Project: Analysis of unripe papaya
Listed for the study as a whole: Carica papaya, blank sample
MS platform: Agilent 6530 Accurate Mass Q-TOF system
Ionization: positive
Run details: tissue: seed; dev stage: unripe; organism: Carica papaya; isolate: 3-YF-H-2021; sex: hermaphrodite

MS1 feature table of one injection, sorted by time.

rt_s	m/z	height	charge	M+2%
1759	414.224	1.6e3	-	-
1759	559.387	1.9e3	2	-
1760	414.222	1.2e3	-	-
1761	221.117	3.1e3	-	-
1763	537.374	3.7e3	2	-
1763	221.115	3.5e3	1	-
1766	240.130	1.2e3	-	-
1767	200.198	2.7e3	-	-
1769	270.169	1.2e3	-	-
1770	280.259	1.3e3	-	-
1770	111.008	1.2e3	-	-
1771	435.246	1.9e3	1	-
1772	417.236	1.9e3	1	-
1773	142.999	1.2e3	-	-
1773	253.178	2.0e3	-	-
1773	172.095	1.4e3	-	-
1775	117.091	1.3e3	-	-
1777	280.260	1.4e3	-	-
1778	304.296	2.0e3	-	-
1778	270.169	1.2e3	-	-
1778	168.048	2.0e3	-	-
1778	230.244	1.2e3	-	-
1780	320.241	1.4e3	-	-
1782	450.330	2.0e3	-	-
1782	141.956	1.4e3	-	-
1783	456.329	1.2e3	2	-
1783	236.218	2.1e3	-	-
1784	219.192	3.8e3	1	-
1784	440.809	1.4e3	2	-
1785	111.009	1.4e3	-	-
1786	223.986	1.2e3	-	-
1786	228.193	1.8e3	-	-
1787	284.182	2.3e3	-	-
1788	197.093	1.2e3	-	-
1788	836.585	1.9e3	1	-
1788	418.795	1.8e3	-	-
1789	149.058	3.9e3	-	-
1789	419.308	1.9e3	-	-
1790	304.295	1.4e3	-	-
1790	158.151	1.2e3	-	-
1791	428.313	2.7e3	-	-
1792	59.052	1.2e3	-	-
1793	270.169	1.3e3	-	-
1793	215.162	1.2e3	-	-
1794	449.825	1.3e3	-	-
1796	396.783	2.2e3	-	-
1796	270.165	1.5e3	-	-
1796	471.838	1.2e3	-	-
1796	172.095	1.3e3	-	-
1798	471.338	1.7e3	-	-
1799	240.128	1.2e3	-	-
1800	383.284	3.2e3	2	-
1802	437.369	1.5e3	1	-
1803	286.234	1.4e3	-	-
1804	237.181	1.3e3	-	-
1806	419.304	2.6e3	-	-
1806	355.225	1.4e3	-	-
1808	229.141	3.5e3	-	-
1811	228.193	1.8e3	-	-
1812	386.193	1.5e3	-	-
1813	112.007	1.3e3	-	-
1815	270.168	1.2e3	-	-
1816	449.323	1.5e3	-	-
1816	304.296	1.4e3	-	-
1818	270.166	1.3e3	-	-
1818	534.359	1.5e3	-	-
1819	539.314	1.3e3	-	-
1820	617.460	3.2e3	1	-
1822	403.358	2.1e3	-	-
1822	267.170	2.5e3	1	-
1823	270.170	1.4e3	-	-
1823	304.295	1.2e3	-	-
1825	270.166	1.3e3	-	-
1826	573.434	3.2e3	-	-
1827	529.402	1.2e3	-	-
1829	449.322	1.4e3	-	-
1829	270.168	1.5e3	-	-
1832	172.095	1.6e3	-	-
1834	117.090	1.2e3	-	-
1835	316.280	2.0e3	-	-
1835	59.053	1.2e3	-	-
1836	427.306	1.2e3	-	-
1838	485.381	3.7e3	1	-
1838	427.312	1.6e3	-	-
1838	172.096	1.3e3	-	-
1841	240.129	1.2e3	-	-
1843	59.054	1.2e3	-	-
1843	441.352	3.7e3	-	-
1843	337.214	1.5e3	-	-
1845	219.174	1.5e3	-	-
1845	117.091	1.4e3	-	-
1847	270.169	1.4e3	-	-
1848	172.099	1.2e3	-	-
1849	358.117	2.0e3	1	-
1849	379.301	1.3e3	-	-
1849	279.228	1.8e3	-	-
1850	249.182	1.2e3	-	-
1850	270.167	1.4e3	-	-
1851	59.055	1.4e3	-	-
1853	258.240	1.3e3	-	-
1853	168.048	1.3e3	-	-
1853	397.327	1.2e3	-	-
1855	172.095	1.6e3	-	-
1855	117.091	1.3e3	-	-
1855	335.275	3.2e3	-	-
1855	172.099	1.3e3	-	-
1855	499.311	1.2e3	-	-
1856	309.278	1.3e3	-	-
1856	405.297	1.3e3	-	-
1856	353.303	1.9e3	-	-
1858	372.343	2.7e3	1	-
1858	171.147	2.3e3	-	-
1858	484.382	1.4e3	-	-
1859	172.095	1.4e3	-	-
1860	427.311	1.4e3	2	-
1860	264.252	2.3e3	-	-
1860	449.320	1.2e3	-	-
1861	304.295	1.3e3	-	-
1861	261.203	1.2e3	-	-
1861	264.249	2.3e3	1	-
1861	107.069	1.8e3	-	-
1862	270.172	1.2e3	-	-
1862	199.166	1.2e3	-	-
1863	117.090	1.2e3	-	-
1865	193.151	1.3e3	-	-
1865	327.075	1.2e3	-	-
1866	279.158	1.2e3	-	-
1866	207.166	1.3e3	-	-
1868	484.380	1.2e3	-	-
1868	466.332	2.5e3	-	-
1868	457.274	2.3e3	-	-
1869	436.296	1.3e3	-	-
1869	493.346	2.4e3	1	-
1869	455.323	1.3e3	-	-
1869	240.130	1.3e3	-	-
1870	435.291	3.1e3	1	-
1870	317.195	1.5e3	-	-
1870	257.187	1.2e3	-	-
1871	333.331	2.6e3	1	-
1871	410.343	1.2e3	-	-
1871	235.167	3.0e3	-	-
1872	277.213	1.2e3	-	-
1873	247.224	1.8e3	-	-
1873	107.070	1.4e3	-	-
1874	249.182	2.6e3	-	-
1874	410.342	1.2e3	-	-
1874	172.094	1.4e3	-	-
1876	59.055	1.4e3	-	-
1879	270.168	1.5e3	-	-
1879	240.130	1.3e3	-	-
1880	294.203	1.3e3	-	-
1880	130.049	1.3e3	-	-
1880	199.167	1.2e3	-	-
1881	59.056	1.3e3	-	-
1883	484.376	1.3e3	-	-
1883	391.282	1.4e3	-	-
1883	427.314	1.2e3	-	-
1886	279.156	1.3e3	-	-
1886	172.096	1.8e3	-	-
1887	396.329	1.4e3	-	-
1887	59.056	1.2e3	-	-
1889	295.223	3.2e3	-	-
1889	330.264	1.2e3	-	-
1889	130.049	1.2e3	-	-
1890	172.095	1.5e3	-	-
1892	240.130	1.2e3	-	-
1892	399.249	1.7e3	-	-
1893	164.076	1.2e3	-	-
1893	261.238	1.9e3	-	-
1893	130.048	1.4e3	-	-
1894	279.155	1.3e3	-	-
1894	261.240	2.6e3	1	-
1894	358.364	3.3e3	1	-
1894	270.168	1.5e3	-	-
1894	405.297	1.4e3	-	-
1897	396.327	1.4e3	-	-
1897	279.159	1.4e3	-	-
1897	127.021	1.3e3	-	-
1898	299.179	1.5e3	-	-
1898	304.296	1.3e3	-	-
1898	59.053	1.5e3	-	-
1899	420.314	1.4e3	-	-
1900	279.155	1.7e3	-	-
1900	298.267	1.3e3	-	-
1901	149.023	1.3e3	-	-
1902	228.193	2.1e3	-	-
1902	277.191	1.4e3	-	-
1902	296.227	1.2e3	-	-
1902	261.238	2.3e3	-	-
1903	277.186	1.9e3	-	-
1903	261.238	1.6e3	-	-
1904	230.244	1.3e3	-	-
1904	391.282	1.4e3	1	-
1905	277.179	1.6e3	-	-
1905	240.129	1.3e3	-	-
1905	427.310	1.4e3	-	-
1905	324.213	1.3e3	-	-
1905	310.201	1.2e3	-	-
1906	270.167	1.4e3	-	-
1906	237.113	1.4e3	-	-
1907	330.261	2.5e3	1	-
1907	405.299	1.2e3	-	-
1908	117.090	1.3e3	-	-
1908	149.022	1.2e3	-	-
1909	405.297	1.3e3	-	-
1911	420.311	1.2e3	-	-
1912	130.050	1.2e3	-	-
1912	396.325	1.2e3	-	-
1913	344.155	2.0e3	-	-
1913	59.055	1.4e3	-	-
1914	556.436	1.2e3	-	-
1914	207.167	1.7e3	-	-
1915	344.152	2.2e3	-	-
1915	391.281	1.2e3	1	-
1916	449.326	1.3e3	-	-
1917	344.157	2.3e3	-	-
1917	228.194	2.3e3	-	-
1917	129.054	1.2e3	-	-
1918	260.191	2.0e3	-	-
1918	290.229	1.7e3	-	-
1918	185.114	1.6e3	-	-
1919	199.167	1.2e3	-	-
1919	149.023	1.4e3	-	-
1920	353.208	2.6e3	-	-
1920	416.274	1.2e3	-	-
1921	270.166	1.4e3	-	-
1922	427.317	1.2e3	-	-
1922	207.165	1.3e3	-	-
1922	149.036	1.9e3	-	-
1924	149.040	2.4e3	-	-
1924	281.048	1.7e3	-	-
1924	427.066	1.4e3	1	-
1924	230.245	1.3e3	-	-
1924	344.154	3.9e3	-	-
1924	512.410	1.2e3	-	-
1924	420.150	3.1e3	1	36
1924	279.157	2.1e3	-	-
1924	355.068	2.0e3	-	-
1924	427.061	1.2e3	-	-
1925	420.152	2.7e3	-	-
1925	411.090	2.2e3	-	-
1925	167.054	2.1e3	-	-
1925	381.106	1.7e3	-	-
1925	361.182	1.6e3	-	-
1925	223.062	3.3e3	-	-
1925	299.078	1.8e3	-	-
1925	401.204	1.6e3	-	-
1925	207.029	1.5e3	-	-
1925	421.149	1.6e3	-	-
1926	149.037	2.3e3	-	-
1927	59.057	1.4e3	-	-
1927	273.182	1.3e3	1	-
1927	172.098	1.6e3	-	-
1927	193.141	1.3e3	-	-
1928	391.285	1.3e3	-	-
1928	450.354	1.2e3	-	-
1929	107.070	1.5e3	-	-
1929	304.296	1.2e3	-	-
1929	416.368	1.2e3	-	-
1930	59.052	1.3e3	-	-
1930	427.315	1.2e3	-	-
1931	130.049	1.2e3	-	-
1933	270.168	1.5e3	-	-
1933	529.383	1.2e3	2	-
1935	240.128	1.4e3	-	-
1935	383.199	1.4e3	-	-
1936	279.220	1.2e3	-	-
1936	392.264	1.8e3	1	-
1937	361.218	3.1e3	-	-
1937	420.314	1.8e3	-	-
1937	392.269	1.7e3	1	-
1937	383.203	1.8e3	-	-
1938	427.309	1.3e3	-	-
1938	228.195	2.3e3	-	-
1939	452.319	2.3e3	-	-
1939	199.165	1.2e3	-	-
1939	171.146	2.1e3	-	-
1939	563.270	1.3e3	-	-
1940	270.167	1.5e3	-	-
1940	284.327	1.2e3	-	-
1940	505.216	1.5e3	-	-
1940	507.364	1.5e3	-	-
1941	59.056	1.5e3	-	-
1941	468.384	1.3e3	-	-
1942	396.327	1.3e3	-	-
1942	391.281	1.6e3	-	-
1943	130.050	1.4e3	-	-
1944	172.096	2.0e3	-	-
1945	431.389	1.6e3	-	-
1945	485.360	1.4e3	-	-
1945	59.056	1.3e3	-	-
1945	270.168	1.3e3	-	-
1946	431.385	1.5e3	-	-
1947	130.049	1.3e3	-	-
1947	420.312	1.7e3	-	-
1948	485.353	1.6e3	-	-
1948	405.298	1.3e3	-	-
1949	240.129	1.3e3	-	-
1949	279.286	2.6e3	-	-
1949	229.233	2.4e3	-	-
1950	281.161	1.4e3	-	-
1950	310.200	2.2e3	-	-
1950	57.070	2.1e3	-	-
1950	278.246	1.9e3	-	-
1951	240.133	1.5e3	-	-
1951	223.092	1.2e3	-	-
1952	226.096	3.0e3	-	-
1952	274.187	2.5e3	-	-
1954	424.357	1.3e3	-	-
1954	297.239	3.8e3	1	-
1954	463.339	1.8e3	2	-
1955	391.277	1.5e3	-	-
1956	311.206	1.2e3	-	-
1957	59.058	2.3e3	-	-
1957	302.142	2.0e3	-	-
1957	280.294	1.6e3	-	-
1958	121.030	2.6e3	-	-
1958	207.162	1.4e3	-	-
1958	579.289	1.3e3	1	-
1958	228.195	2.3e3	-	-
1958	193.142	1.2e3	-	-
1959	240.130	1.3e3	-	-
1960	112.085	1.5e3	-	-
1960	368.421	1.3e3	-	-
1960	149.118	3.0e3	-	-
1962	441.323	2.3e3	-	-
1963	321.163	2.4e3	1	-
1964	172.095	2.3e3	-	-
1965	270.168	1.4e3	-	-
1966	117.090	1.6e3	-	-
1966	278.246	1.3e3	-	-
1967	281.167	1.2e3	-	-
1967	230.244	1.2e3	-	-
1968	405.295	1.5e3	-	-
1968	304.295	1.4e3	-	-
1969	301.141	1.3e3	-	-
1969	206.088	1.2e3	-	-
1970	297.239	1.8e3	-	-
1972	420.314	1.9e3	-	-
1973	193.143	1.2e3	-	-
1973	228.194	2.5e3	-	-
1973	340.390	2.1e3	-	-
1974	475.297	2.8e3	1	-
1974	405.300	1.2e3	2	-
1975	492.320	2.3e3	-	-
1975	360.358	3.8e3	1	-
1975	380.332	1.3e3	-	-
1976	114.090	1.6e3	-	-
1976	556.448	1.3e3	1	-
1976	401.374	1.3e3	-	-
1976	776.560	1.2e3	-	-
1978	172.096	2.0e3	-	-
1978	459.318	1.2e3	-	-
1978	207.160	1.2e3	-	-
1978	324.285	1.9e3	-	-
1978	722.334	1.9e3	2	-
1978	432.307	1.8e3	-	-
1979	337.213	2.6e3	-	-
1979	270.168	1.6e3	-	-
1982	130.049	1.6e3	-	-
1982	337.216	1.5e3	-	-
1983	732.540	1.3e3	-	-
1984	59.057	1.7e3	-	-
1984	441.298	1.2e3	-	-
1986	172.095	1.8e3	-	-
1986	199.165	1.2e3	-	-
1987	270.166	1.5e3	-	-
1987	172.098	1.7e3	-	-
1987	158.152	1.3e3	-	-
1989	441.300	1.6e3	-	-
1989	270.170	1.4e3	-	-
1990	688.510	2.0e3	1	-
1990	405.296	1.6e3	-	-
1991	172.094	2.3e3	-	-
1991	193.140	1.3e3	-	-
1991	391.280	2.7e3	-	-
1992	405.300	1.4e3	-	-
1993	270.166	1.5e3	-	-
1993	427.307	1.2e3	-	-
1993	240.129	1.2e3	-	-
1994	172.129	1.9e3	-	-
1994	428.252	1.2e3	-	-
1994	449.325	1.2e3	-	-
1994	392.180	1.6e3	1	-
1997	405.296	1.4e3	-	-
1997	644.486	2.6e3	1	-
1997	441.304	1.5e3	-	-
1997	118.086	1.2e3	-	-
1998	172.098	2.1e3	-	-
1998	765.352	1.7e3	2	-
1998	205.140	1.2e3	-	-
2000	172.096	1.9e3	-	-
2000	441.298	1.4e3	1	-
2002	114.090	1.8e3	-	-
2002	441.299	1.5e3	-	-
2003	270.168	1.7e3	-	-
2003	240.129	1.3e3	-	-
2004	628.368	1.3e3	-	-
2004	228.194	3.0e3	-	-
2004	601.466	1.4e3	-	-
